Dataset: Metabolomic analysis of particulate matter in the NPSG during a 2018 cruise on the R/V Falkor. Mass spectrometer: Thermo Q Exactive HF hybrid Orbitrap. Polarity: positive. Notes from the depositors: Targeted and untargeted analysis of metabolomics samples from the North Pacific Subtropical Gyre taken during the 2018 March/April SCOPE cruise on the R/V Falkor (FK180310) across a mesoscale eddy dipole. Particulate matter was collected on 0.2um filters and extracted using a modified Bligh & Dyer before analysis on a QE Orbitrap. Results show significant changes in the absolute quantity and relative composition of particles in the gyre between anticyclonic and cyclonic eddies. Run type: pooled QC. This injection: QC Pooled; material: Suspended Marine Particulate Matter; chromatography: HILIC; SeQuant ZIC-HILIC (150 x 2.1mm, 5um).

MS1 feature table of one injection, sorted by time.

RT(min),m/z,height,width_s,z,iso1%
6.43,329.195,4.6e4,5,-,-
6.43,158.027,4.6e4,9,-,-
6.43,147.092,3.9e4,5,-,-
6.44,199.097,1.8e5,361,-,-
6.44,101.071,6.1e4,48,-,-
6.44,295.190,5.8e4,20,-,-
6.46,225.207,9.6e4,191,-,-
6.46,141.054,4.6e4,6,-,-
6.47,186.113,1.8e5,119,-,-
6.47,149.060,5.1e4,14,-,-
6.49,143.107,5.6e4,18,-,-
6.49,295.152,5.2e4,10,-,-
6.50,158.081,1.5e5,30,-,-
6.50,101.108,5.4e4,34,-,-
6.52,259.118,7.0e4,125,-,-
6.52,448.254,6.4e4,10,-,-
6.52,173.117,6.4e4,30,-,-
6.52,383.400,6.0e4,6,-,-
6.52,284.197,5.6e4,7,-,-
6.52,218.103,5.2e4,34,-,-
6.52,140.079,4.9e4,5,-,-
6.52,88.040,4.8e4,10,-,-
6.52,306.228,4.7e4,6,-,-
6.53,169.069,5.6e4,19,-,-
6.55,198.113,5.5e4,48,-,-
6.56,273.170,5.8e4,41,-,-
6.58,167.154,4.0e4,5,-,-
6.60,201.112,1.6e5,321,-,-
6.60,231.116,7.7e4,93,-,-
6.60,216.123,7.0e4,143,-,-
6.60,183.113,6.6e4,46,-,-
6.60,240.123,5.5e4,30,-,-
6.60,381.232,4.9e4,18,-,-
6.63,209.085,2.0e5,18,-,-
6.63,387.200,5.5e4,7,-,-
6.63,149.060,5.4e4,31,-,-
6.64,258.134,9.6e4,447,-,-
6.64,285.144,6.6e4,14,-,-
6.64,227.091,5.2e4,40,-,-
6.64,83.086,5.2e4,9,-,-
6.64,193.010,5.0e4,8,-,-
6.64,161.999,4.5e4,11,-,-
6.66,139.050,2.3e5,26,-,-
6.66,328.086,7.7e4,10,-,-
6.66,143.070,6.6e4,188,-,-
6.66,184.105,6.2e4,42,-,-
6.66,127.050,6.0e4,29,-,-
6.66,119.069,6.0e4,18,-,-
6.66,175.112,6.0e4,50,-,-
6.66,376.197,6.0e4,74,-,-
6.66,159.117,5.3e4,47,-,-
6.67,325.088,9.9e4,13,-,-
6.67,350.181,9.0e4,179,-,-
6.67,196.021,7.1e4,11,-,-
6.67,186.160,7.1e4,109,-,-
6.67,102.022,5.2e4,10,-,-
6.67,136.087,4.5e4,8,-,-
6.69,135.030,8.4e4,13,-,-
6.69,175.036,7.2e4,13,-,-
6.69,215.065,6.4e4,14,-,-
6.69,87.056,5.5e4,40,-,-
6.69,121.966,4.9e4,8,-,-
6.70,111.044,1.6e5,421,-,-
6.70,161.133,5.1e4,29,-,-
6.73,190.013,1.4e5,19,-,-
6.73,156.102,1.0e5,447,-,-
6.73,151.075,1.0e5,418,-,-
6.73,133.101,9.3e4,140,-,-
6.73,318.155,5.8e4,115,-,-
6.73,284.197,5.6e4,9,-,-
6.73,96.089,5.1e4,6,-,-
6.73,464.845,5.0e4,24,-,-
6.73,244.191,4.9e4,10,-,-
6.75,146.118,2.4e5,17,-,-
6.75,122.970,7.1e4,88,-,-
6.75,140.107,4.8e4,12,-,-
6.80,184.097,5.4e4,6,-,-
6.80,307.195,4.8e4,10,-,-
6.80,147.081,4.4e4,8,-,-
6.81,168.102,1.2e5,128,-,-
6.81,187.945,6.9e4,87,-,-
6.81,411.989,6.0e4,41,-,-
6.81,83.050,5.9e4,142,-,-
6.81,60.064,5.9e4,32,-,-
6.81,149.117,5.6e4,34,-,-
6.81,122.105,5.1e4,7,-,-
6.81,247.167,4.9e4,13,-,-
6.81,281.138,4.8e4,9,-,-
6.81,330.228,4.7e4,8,-,-
6.81,84.056,4.3e4,7,-,-
6.83,194.085,1.0e5,219,-,-
6.83,294.155,6.7e4,150,-,-
6.83,237.112,5.3e4,8,-,-
6.83,101.079,5.0e4,37,-,-
6.83,221.117,4.9e4,17,-,-
6.83,223.097,4.5e4,10,-,-
6.84,206.139,5.9e4,19,-,-
6.84,139.086,5.8e4,22,-,-
6.84,167.054,5.7e4,12,-,-
6.86,168.069,9.9e4,12,-,-
6.86,189.123,5.5e4,12,-,-
6.87,158.154,1.2e5,517,-,-
6.87,89.072,7.6e4,439,-,-
6.87,175.112,5.7e4,58,-,-
6.87,122.547,5.5e4,11,-,-
6.87,317.160,5.0e4,10,-,-
6.89,227.091,4.7e4,5,-,-
6.90,101.108,5.1e4,13,-,-
6.90,300.181,4.6e4,17,-,-
6.92,198.113,5.5e4,7,-,-
6.92,188.092,4.4e4,9,-,-
6.93,93.041,6.2e4,22,-,-
6.93,218.103,4.6e4,7,-,-
6.93,268.155,4.5e4,6,-,-
6.93,464.286,4.1e4,6,-,-
6.95,147.984,6.4e4,96,-,-
6.95,121.966,4.9e4,16,-,-
6.95,122.032,4.3e4,6,-,-
6.95,396.223,4.0e4,7,-,-
6.96,202.922,6.9e4,51,-,-
6.96,119.069,5.6e4,22,-,-
6.96,350.899,5.1e4,5,-,-
7.03,191.107,5.5e4,11,-,-
7.04,84.056,5.1e4,36,-,-
7.04,251.985,4.7e4,6,-,-
7.06,96.089,5.1e4,13,-,-
7.07,80.132,1.3e5,17,-,-
7.07,198.113,5.3e4,10,-,-
7.07,329.196,4.4e4,6,-,-
7.07,143.107,4.2e4,5,-,-
7.07,258.170,4.1e4,7,-,-
7.09,434.239,6.0e4,17,-,-
7.09,184.105,5.7e4,17,-,-
7.09,223.097,5.2e4,10,-,-
7.09,319.195,4.9e4,11,-,-
7.09,307.195,4.7e4,7,-,-
7.10,402.249,5.0e4,57,-,-
7.10,167.143,5.0e4,8,-,-
7.10,237.911,4.3e4,7,-,-
7.12,198.124,1.8e5,15,-,-
7.12,284.927,9.0e4,52,-,-
7.12,219.989,7.4e4,33,-,-
7.12,191.074,6.8e4,14,-,-
7.12,191.107,5.5e4,77,-,-
7.12,183.113,5.4e4,70,-,-
7.12,154.134,4.9e4,7,-,-
7.12,159.117,4.5e4,15,-,-
7.13,450.270,5.2e4,14,-,-
7.13,157.170,4.9e4,12,-,-
7.13,448.254,4.7e4,8,-,-
7.13,184.097,4.7e4,18,-,-
7.15,168.044,6.0e4,34,-,-
7.15,161.999,5.0e4,24,-,-
7.16,244.935,8.1e4,57,-,-
7.16,350.899,5.5e4,8,-,-
7.16,385.184,4.6e4,16,-,-
7.16,83.086,4.2e4,13,-,-
7.18,325.201,5.9e4,80,-,-
7.18,383.400,5.6e4,7,-,-
7.18,336.238,5.1e4,9,-,-
7.18,142.086,4.4e4,7,-,-
7.19,114.103,5.4e4,29,-,-
7.19,108.081,5.3e4,35,-,-
7.21,285.030,6.8e4,37,-,-
7.21,203.092,6.6e4,114,-,-
7.21,90.056,5.9e4,103,-,-
7.21,240.123,4.8e4,34,-,-
7.21,149.060,4.4e4,10,-,-
7.21,321.211,4.3e4,9,-,-
7.26,139.086,5.4e4,5,-,-
7.26,228.131,4.5e4,6,-,-
7.26,151.035,4.4e4,5,-,-
7.27,211.080,1.1e5,14,-,-
7.27,211.097,8.7e4,197,-,-
7.27,96.958,8.0e4,125,-,-
7.27,126.103,4.4e4,9,-,-
7.29,185.154,5.2e4,22,-,-
7.29,167.047,5.1e4,15,-,-
7.29,153.102,5.1e4,19,-,-
7.29,158.027,4.4e4,6,-,-
7.30,178.107,1.0e5,17,-,-
7.30,96.089,4.4e4,6,-,-
7.30,126.092,4.2e4,14,-,-
7.32,84.045,5.3e4,19,-,-
7.32,119.069,5.1e4,14,-,-
7.32,143.107,4.0e4,6,-,-
7.33,172.116,7.3e4,135,-,-
7.33,248.860,6.8e4,32,-,-
7.33,325.163,5.9e4,49,-,-
7.33,237.112,5.4e4,9,-,-
7.33,101.108,4.9e4,14,-,-
7.33,167.154,4.8e4,11,-,-
7.35,181.127,1.5e5,24,-,-
7.35,313.126,4.2e4,7,-,-
7.36,172.097,8.7e4,278,-,-
7.36,223.064,6.0e4,10,-,-
7.36,294.952,5.3e4,11,-,-
7.36,112.087,5.0e4,41,-,-
7.36,331.175,4.9e4,28,-,-
7.36,317.160,4.2e4,6,-,-
7.38,118.123,6.6e4,149,-,-
7.38,336.238,5.3e4,34,-,-
7.38,257.102,5.2e4,24,-,-
7.39,250.129,1.1e5,196,-,-
7.39,227.091,5.2e4,8,-,-
7.39,432.259,5.1e4,21,-,-
7.39,88.040,4.4e4,5,-,-
7.41,234.134,2.2e5,324,-,-
7.41,158.118,1.5e5,18,-,-
7.41,244.118,5.4e4,13,-,-
7.41,369.189,5.4e4,49,-,-
7.41,336.326,5.2e4,4,-,-
7.41,139.086,5.0e4,28,-,-
7.41,145.050,5.0e4,12,-,-
7.41,198.113,4.1e4,4,-,-
7.42,179.143,6.7e4,146,-,-
7.42,184.105,6.1e4,39,-,-
7.42,368.228,6.0e4,17,-,-
7.42,239.089,5.5e4,30,-,-
7.42,200.092,4.7e4,6,-,-
7.44,224.948,8.0e4,30,-,-
7.44,335.190,5.6e4,40,-,-
7.44,319.195,5.1e4,12,-,-
7.45,300.181,4.9e4,10,-,-
7.45,103.087,4.7e4,17,-,-
7.45,271.190,4.6e4,11,-,-
7.47,194.118,2.0e5,529,-,-
7.47,176.128,1.7e5,15,-,-
7.47,207.068,9.8e4,12,-,-
7.47,373.095,6.5e4,14,-,-
7.47,310.186,5.8e4,70,-,-
7.47,366.051,5.5e4,11,-,-
7.47,247.167,5.5e4,24,-,-
7.47,288.862,5.4e4,20,-,-
7.47,253.180,5.4e4,82,-,-
7.47,281.137,4.7e4,9,-,-
7.47,153.102,4.6e4,38,-,-
7.48,77.110,1.4e5,15,-,-
7.48,117.074,1.0e5,15,-,-
7.48,258.170,5.5e4,6,-,-
7.48,167.143,5.5e4,31,-,-
7.48,237.112,5.5e4,7,-,-
7.48,117.103,4.3e4,7,-,-
7.50,202.967,8.7e4,30,-,-
7.50,87.056,5.4e4,74,-,-
7.51,204.965,9.4e4,29,-,-
7.55,244.118,5.7e4,41,-,-
7.55,225.079,4.8e4,11,-,-
7.55,184.097,4.7e4,8,-,-
7.55,448.254,4.7e4,14,-,-
7.56,93.041,5.9e4,61,-,-
7.56,158.027,5.4e4,12,-,-
7.56,112.087,4.7e4,7,-,-
7.58,149.133,5.3e4,72,-,-
7.59,199.133,8.2e4,407,-,-
7.59,113.071,6.5e4,101,-,-
7.59,185.154,6.0e4,36,-,-
7.59,173.117,5.6e4,29,-,-
7.59,190.144,4.8e4,10,-,-
7.59,149.060,4.8e4,50,-,-
7.61,241.960,6.8e4,14,-,-
7.61,388.233,5.7e4,43,-,-
7.61,198.089,4.6e4,9,-,-
7.61,216.086,4.5e4,7,-,-
7.61,244.191,4.4e4,6,-,-
7.62,180.045,1.2e5,81,-,-
7.62,246.097,1.0e5,25,-,-
7.62,226.946,7.7e4,31,-,-
7.62,142.054,7.4e4,89,-,-
7.62,464.286,4.1e4,5,-,-
7.64,184.886,6.2e4,28,-,-
7.64,192.102,5.4e4,106,-,-
7.64,182.045,5.3e4,13,-,-
7.64,301.127,4.7e4,14,-,-
7.65,140.107,6.0e4,71,-,-
7.65,182.888,5.4e4,19,-,-
7.67,240.123,6.0e4,9,-,-
7.67,223.097,5.4e4,17,-,-
7.67,222.149,5.3e4,9,-,-
7.68,184.956,2.4e5,29,-,-
7.68,171.065,1.4e5,198,-,-
7.68,126.041,8.7e4,95,-,-
7.68,128.071,8.2e4,414,-,-
7.68,185.920,7.8e4,30,-,-
7.68,183.922,7.5e4,27,-,-
7.68,220.118,7.1e4,142,-,-
7.68,108.081,5.2e4,102,-,-
7.70,84.012,1.4e5,90,-,-
7.70,215.164,1.1e5,367,-,-
7.70,169.050,9.0e4,172,-,-
7.70,173.081,6.5e4,107,-,-
7.70,450.270,5.7e4,39,-,-
7.70,295.190,5.3e4,33,-,-
7.70,259.118,5.3e4,15,-,-
7.70,257.102,5.2e4,18,-,-
7.70,285.030,5.0e4,14,-,-
7.70,319.195,4.8e4,6,-,-
7.70,188.092,4.7e4,6,-,-
7.71,106.087,2.3e5,28,-,-
7.71,229.107,7.4e4,356,-,-
7.71,226.144,4.7e4,10,-,-
7.71,338.181,4.5e4,6,-,-
7.71,299.185,4.1e4,10,-,-
7.73,146.081,2.0e5,71,-,-
7.73,250.858,6.9e4,30,-,-
7.73,172.133,6.0e4,33,-,-
7.73,151.035,5.1e4,27,-,-
7.73,281.138,5.0e4,16,-,-
7.73,368.228,4.9e4,7,-,-
7.73,383.400,4.8e4,24,-,-
7.75,313.000,8.7e4,45,-,-
7.75,102.022,8.3e4,95,-,-
7.75,177.058,5.4e4,7,-,-
7.75,227.091,5.0e4,12,-,-
7.75,258.170,5.0e4,12,-,-
7.75,357.191,4.8e4,28,-,-
7.75,159.117,4.7e4,22,-,-
7.75,143.107,4.5e4,38,-,-
7.75,432.259,4.4e4,8,-,-
7.76,83.015,1.0e5,104,-,-
7.76,124.038,7.1e4,83,-,-
7.76,269.011,5.1e4,17,-,-
7.76,88.040,5.1e4,36,-,-
7.76,369.190,5.1e4,6,-,-
7.76,118.035,4.8e4,18,-,-
7.76,243.958,4.6e4,6,-,-
7.76,226.937,4.5e4,6,-,-
7.78,136.076,6.6e4,80,-,-
7.79,182.094,5.3e4,9,-,-
7.81,183.029,1.4e5,47,-,-
7.81,161.063,1.0e5,17,-,-
7.81,134.081,7.5e4,45,-,-
7.81,434.239,4.8e4,17,-,-
7.82,225.021,9.8e4,45,-,-
7.82,103.087,5.0e4,14,-,-
7.82,259.118,4.9e4,22,-,-
7.82,167.154,4.8e4,26,-,-
7.82,101.071,4.7e4,35,-,-
7.82,244.191,4.3e4,15,-,-
7.82,80.980,4.2e4,6,-,-
7.82,119.069,4.1e4,8,-,-
7.82,358.222,4.0e4,14,-,-
7.84,199.042,7.8e4,57,-,-
7.84,167.143,5.6e4,24,-,-
7.84,182.045,5.2e4,26,-,-
7.84,175.112,5.1e4,23,-,-
7.84,176.092,5.0e4,20,-,-
7.84,331.175,5.0e4,6,-,-
7.84,161.133,4.8e4,14,-,-
7.85,123.117,1.8e5,94,-,-
7.85,140.004,6.5e4,27,-,-
7.85,144.085,4.7e4,7,-,-
7.85,138.938,4.3e4,9,-,-
7.87,83.086,4.5e4,11,-,-
7.88,126.103,4.8e4,32,-,-
7.90,116.002,4.8e4,20,-,-
7.91,221.117,5.2e4,20,-,-
7.91,167.118,4.1e4,10,-,-
7.91,140.079,4.0e4,10,-,-
7.94,84.056,5.5e4,55,-,-
7.94,313.996,3.9e4,9,-,-
7.96,180.999,1.1e5,23,-,-
7.96,168.044,7.2e4,55,-,-
7.96,388.233,5.1e4,12,-,-
7.96,336.326,4.5e4,18,-,-
7.96,237.112,4.5e4,13,-,-
7.96,325.164,3.6e4,6,-,-
7.97,292.014,1.8e5,297,-,-
7.97,141.970,5.9e4,21,-,-
8.00,167.047,5.6e4,42,-,-
8.02,223.977,2.2e5,298,-,-
8.02,151.042,5.7e4,9,-,-
8.02,145.061,4.2e4,10,-,-
8.02,240.123,3.5e4,11,-,-
8.04,139.972,1.3e5,22,-,-
8.04,241.004,5.9e4,31,-,-
8.04,257.102,3.8e4,6,-,-
8.05,157.170,1.1e5,38,-,-
8.05,148.043,7.7e4,13,-,-
8.05,130.050,5.8e4,46,-,-
8.05,335.189,4.6e4,31,-,-
8.05,182.996,4.5e4,8,-,-
8.05,218.103,3.9e4,11,-,-
8.07,198.997,1.3e5,38,-,-
8.07,237.959,5.6e4,46,-,-
8.07,251.985,5.3e4,34,-,-
8.08,228.160,5.0e4,48,-,-
8.08,251.164,4.5e4,26,-,-
8.08,337.205,3.8e4,10,-,-
8.08,184.097,3.8e4,6,-,-
8.10,95.050,8.2e4,15,-,-
8.10,114.103,5.4e4,61,-,-
8.10,240.023,5.4e4,38,-,-
8.10,221.117,3.8e4,8,-,-
8.11,112.040,6.3e4,49,-,-
8.11,158.118,4.8e4,28,-,-
8.11,198.931,4.7e4,16,-,-
8.11,119.069,3.7e4,7,-,-
8.13,131.070,1.7e5,16,-,-
8.13,178.123,8.8e4,79,-,-
